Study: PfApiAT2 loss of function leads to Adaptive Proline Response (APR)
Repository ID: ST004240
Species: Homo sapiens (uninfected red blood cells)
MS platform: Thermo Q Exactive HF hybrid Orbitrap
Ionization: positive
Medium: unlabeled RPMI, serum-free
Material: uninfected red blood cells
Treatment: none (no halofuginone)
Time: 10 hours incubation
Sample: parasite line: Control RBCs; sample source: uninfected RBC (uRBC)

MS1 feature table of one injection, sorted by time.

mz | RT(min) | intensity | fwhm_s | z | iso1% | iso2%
614.180 | 4.96 | 1.4e6 | 10 | 1 | 38 | -
118.065 | 4.96 | 7.6e5 | 3 | - | - | -
696.217 | 4.96 | 2.2e5 | 8 | - | - | -
701.212 | 4.96 | 2.9e5 | 6 | - | - | -
651.144 | 4.97 | 4.7e5 | 30 | - | - | -
619.184 | 4.97 | 2.7e5 | 11 | - | - | -
599.503 | 4.98 | 6.3e5 | 3 | 1 | 43 | -
712.203 | 4.99 | 9.8e5 | 8 | - | - | -
713.198 | 4.99 | 7.5e5 | 9 | 1 | 48 | 13
676.131 | 4.99 | 3.1e5 | 7 | 1 | 39 | -
711.200 | 5.00 | 2.1e6 | 8 | - | - | -
674.133 | 5.00 | 8.7e5 | 8 | 1 | 40 | -
145.170 | 5.00 | 2.6e5 | 32 | - | - | -
603.534 | 5.01 | 4.2e5 | 4 | 1 | 50 | -
575.503 | 5.03 | 5.6e5 | 4 | 1 | 44 | -
684.162 | 5.03 | 2.2e5 | 12 | - | - | -
141.958 | 5.04 | 8.8e5 | 10 | - | - | -
118.065 | 5.04 | 7.4e5 | 5 | - | - | -
75.100 | 5.05 | 7.7e5 | 2 | - | - | -
466.175 | 5.06 | 4.5e5 | 3 | 1 | 18 | -
449.148 | 5.06 | 4.4e5 | 3 | 1 | 22 | -
209.103 | 5.07 | 5.4e5 | 7 | 1 | 11 | -
100.076 | 5.07 | 2.6e5 | 28 | - | - | -
108.081 | 5.09 | 1.4e6 | 21 | - | - | -
182.985 | 5.09 | 1.2e6 | 15 | - | - | -
118.065 | 5.14 | 7.3e5 | 5 | - | - | -
227.175 | 5.14 | 3.9e5 | 6 | - | - | -
266.124 | 5.14 | 3.7e5 | 7 | - | - | -
107.070 | 5.14 | 2.6e5 | 35 | - | - | -
268.103 | 5.14 | 2.6e5 | 7 | 1 | 11 | -
158.154 | 5.15 | 2.7e5 | 32 | - | - | -
483.376 | 5.15 | 2.4e5 | 5 | 2 | 65 | -
263.073 | 5.17 | 1.2e6 | 19 | 1 | 10 | -
75.100 | 5.18 | 6.5e5 | 9 | - | - | -
146.081 | 5.19 | 2.5e5 | 34 | - | - | -
118.065 | 5.19 | 7.2e5 | 4 | - | - | -
125.071 | 5.24 | 2.8e5 | 23 | - | - | -
300.201 | 5.24 | 4.7e5 | 10 | 1 | 17 | -
230.140 | 5.25 | 1.9e6 | 41 | - | - | -
305.156 | 5.25 | 2.4e5 | 9 | - | - | -
